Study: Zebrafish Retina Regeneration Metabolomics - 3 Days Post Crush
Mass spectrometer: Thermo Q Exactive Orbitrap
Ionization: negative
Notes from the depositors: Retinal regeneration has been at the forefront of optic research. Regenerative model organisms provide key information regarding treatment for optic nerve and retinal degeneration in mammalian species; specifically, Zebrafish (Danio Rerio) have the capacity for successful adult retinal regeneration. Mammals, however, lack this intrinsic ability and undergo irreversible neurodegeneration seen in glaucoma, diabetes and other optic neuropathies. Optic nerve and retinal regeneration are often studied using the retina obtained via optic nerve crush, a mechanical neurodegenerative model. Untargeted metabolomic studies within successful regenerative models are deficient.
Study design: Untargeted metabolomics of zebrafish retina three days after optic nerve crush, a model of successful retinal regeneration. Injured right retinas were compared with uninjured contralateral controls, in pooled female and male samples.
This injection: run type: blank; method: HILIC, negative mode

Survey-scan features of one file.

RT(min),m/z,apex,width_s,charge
0.12,133.016,5.7e4,8,-
0.17,163.911,3.6e4,8,-
0.18,141.055,4.4e4,42,-
0.18,140.872,4.2e4,7,-
0.18,208.098,3.6e4,14,-
0.20,161.943,7.6e4,25,-
0.20,158.954,4.6e4,12,-
0.22,164.839,8.3e4,4,-
0.22,218.895,4.5e4,35,-
0.22,143.964,4.0e4,20,-
0.22,184.937,3.6e4,6,-
0.24,163.039,5.0e4,28,-
0.24,252.969,4.8e4,37,-
0.24,255.822,3.5e4,10,-
0.29,130.095,4.1e4,18,-
0.31,166.050,3.8e4,9,-
0.32,179.071,4.0e4,22,-
0.32,330.166,3.6e4,13,-
0.32,176.127,3.4e4,7,-
0.34,174.954,8.1e4,17,-
0.34,234.843,3.7e4,8,-
0.34,98.948,3.6e4,9,-
0.34,88.003,3.4e4,14,-
0.36,205.160,4.2e4,5,-
0.36,105.018,3.9e4,16,-
0.39,133.016,4.8e4,14,-
0.39,172.105,4.4e4,16,-
0.39,125.023,4.2e4,51,-
0.39,141.030,4.0e4,27,-
0.41,113.988,4.5e4,10,-
0.41,149.060,4.0e4,21,-
0.43,185.932,4.3e4,7,-
0.43,161.893,3.9e4,16,-
0.45,179.902,4.2e4,24,-
0.45,125.035,3.8e4,18,-
0.45,112.039,3.6e4,8,-
0.46,116.920,1.1e5,15,-
0.48,215.129,4.1e4,28,-
0.48,260.863,3.3e4,10,-
0.50,247.171,3.8e4,4,-
0.52,161.935,4.7e4,19,-
0.52,117.926,4.4e4,10,-
0.52,530.467,4.2e4,8,-
0.52,90.027,3.8e4,18,-
0.53,158.918,4.5e4,23,-
0.55,239.067,1.1e5,14,-
0.55,158.948,4.7e4,19,-
0.55,158.960,3.3e4,6,-
0.57,202.906,8.4e4,20,-
0.57,184.937,4.6e4,22,-
0.57,186.158,3.3e4,9,-
0.59,164.839,7.5e4,43,-
0.59,236.871,4.3e4,32,-
0.60,294.889,3.9e4,22,-
0.60,105.045,3.8e4,8,-
0.62,297.154,1.3e5,7,-
0.62,325.185,1.3e5,83,-
0.62,330.166,4.4e4,15,-
0.62,205.160,4.1e4,13,-
0.62,234.843,3.6e4,12,-
0.62,87.019,3.5e4,9,-
0.62,243.010,2.9e4,6,-
0.64,123.055,5.1e4,68,-
0.64,163.949,3.8e4,24,-
0.64,101.923,3.7e4,26,-
0.66,313.079,2.1e5,6,-
0.66,120.056,4.8e4,29,-
0.66,113.035,4.4e4,8,-
0.66,393.102,4.2e4,18,-
0.66,339.797,3.8e4,23,-
0.66,122.975,3.5e4,10,-
0.67,68.994,1.2e5,6,-
0.67,113.988,8.9e4,8,-
0.67,316.891,6.6e4,45,-
0.67,133.016,4.5e4,84,-
0.67,179.071,4.1e4,8,-
0.67,465.010,3.8e4,19,-
0.69,297.048,2.1e5,5,-
0.69,240.059,1.7e5,5,-
0.69,311.169,1.5e5,22,-
0.69,295.123,1.2e5,7,-
0.69,158.975,1.0e5,10,-
0.69,305.216,8.9e4,13,-
0.69,234.820,5.0e4,12,-
0.69,199.911,4.3e4,20,-
0.69,208.098,4.3e4,16,-
0.69,375.180,4.1e4,10,-
0.71,277.185,1.7e5,21,-
0.71,189.139,1.7e5,176,-
0.71,291.201,1.2e5,24,-
0.71,166.040,9.3e4,5,-
0.71,170.090,6.1e4,48,-
0.71,235.121,5.5e4,28,-
0.71,206.155,4.1e4,21,-
0.71,116.024,3.9e4,15,-
0.71,434.862,3.7e4,9,-
0.71,163.911,3.0e4,6,-
0.73,225.025,6.9e4,6,-
0.73,277.016,6.1e4,5,-
0.73,162.019,5.6e4,111,-
0.73,337.237,5.0e4,32,-
0.73,241.953,4.2e4,19,-
0.73,185.932,4.2e4,8,-
0.73,136.040,4.0e4,26,-
0.73,255.822,3.7e4,8,-
0.73,187.061,3.7e4,20,-
0.73,119.985,3.2e4,8,-
0.74,207.012,2.2e5,4,-
0.74,224.028,9.5e4,5,-
0.74,314.806,5.2e4,15,-
0.74,395.275,4.9e4,26,-
0.74,158.955,4.1e4,7,-
0.74,283.894,3.3e4,4,-
0.78,221.122,1.2e5,6,-
0.80,299.027,8.9e4,7,-
0.80,153.030,2.7e4,9,-
0.81,216.013,3.7e4,40,-
0.81,130.095,3.7e4,25,-
0.81,101.923,3.7e4,12,-
0.83,236.105,2.2e5,4,-
0.83,356.172,2.2e5,5,-
0.83,221.155,1.7e5,8,-
0.83,249.113,1.5e5,4,-
0.83,110.975,1.3e5,8,-
0.83,351.135,1.1e5,3,-
0.83,163.076,4.4e4,5,-
0.83,94.004,3.8e4,16,-
0.85,227.041,1.7e5,6,-
0.85,309.171,1.5e5,5,-
0.85,202.906,1.0e5,10,-
0.85,168.019,8.3e4,4,-
0.85,172.105,7.8e4,19,-
0.85,169.016,5.5e4,6,-
0.85,163.911,4.9e4,10,-
0.85,177.913,4.4e4,14,-
0.85,116.006,3.7e4,15,-
0.85,175.087,3.4e4,9,-
0.85,161.893,3.4e4,8,-
0.85,134.921,3.1e4,8,-
0.88,221.082,1.2e5,5,-
0.88,216.880,4.7e4,10,-
0.90,278.995,1.3e5,5,-
0.90,226.007,7.7e4,4,-
0.90,158.948,5.9e4,46,-
0.90,189.861,4.3e4,22,-
0.90,119.024,3.7e4,7,-
0.90,158.090,3.5e4,15,-
0.90,160.913,3.4e4,4,-
0.90,139.998,3.4e4,12,-
0.92,149.060,5.1e4,71,-
0.92,176.082,4.5e4,39,-
0.92,251.149,4.4e4,6,-
0.92,221.182,3.8e4,22,-
0.92,88.003,3.6e4,18,-
0.92,242.870,3.1e4,9,-
0.94,116.920,1.0e5,10,-
0.94,215.129,4.2e4,25,-
0.94,341.824,3.4e4,9,-
0.94,166.050,2.8e4,13,-
0.95,163.896,1.3e5,4,-
0.95,116.947,4.4e4,17,-
0.95,125.035,3.0e4,7,-
0.97,204.904,4.0e4,18,-
0.99,234.843,4.7e4,28,-
1.00,374.328,6.8e4,118,-
1.00,210.842,4.9e4,4,-
1.00,130.058,4.7e4,26,-
1.00,163.949,4.5e4,18,-
1.00,169.025,4.5e4,9,-
1.00,143.964,4.4e4,31,-
1.02,171.019,1.4e5,112,-
1.02,164.839,6.2e4,9,-
1.02,154.880,5.4e4,10,-
1.02,170.938,5.1e4,14,-
1.02,185.932,4.9e4,29,-
1.02,168.836,3.8e4,4,-
1.02,186.158,3.1e4,8,-
1.04,170.833,5.5e4,92,-
1.04,201.113,4.8e4,47,-
1.04,339.797,4.5e4,24,-
1.04,179.902,4.1e4,24,-
1.04,215.877,3.9e4,9,-
1.06,202.906,7.5e4,21,-
1.06,203.904,4.5e4,24,-
1.07,117.932,1.1e5,7,-
1.07,203.155,5.7e4,84,-
1.07,351.135,5.7e4,37,-
1.07,97.977,5.2e4,36,-
1.07,133.991,4.8e4,5,-
1.07,395.275,4.5e4,24,-
1.07,498.971,4.4e4,10,-
1.07,110.035,4.1e4,73,-
1.07,177.884,3.7e4,18,-
1.07,179.071,3.5e4,20,-
1.07,138.889,3.5e4,9,-
1.09,341.824,5.1e4,8,-
1.09,161.935,4.6e4,25,-
1.09,137.986,4.5e4,19,-
1.09,496.974,4.5e4,14,-
1.09,530.467,4.4e4,15,-
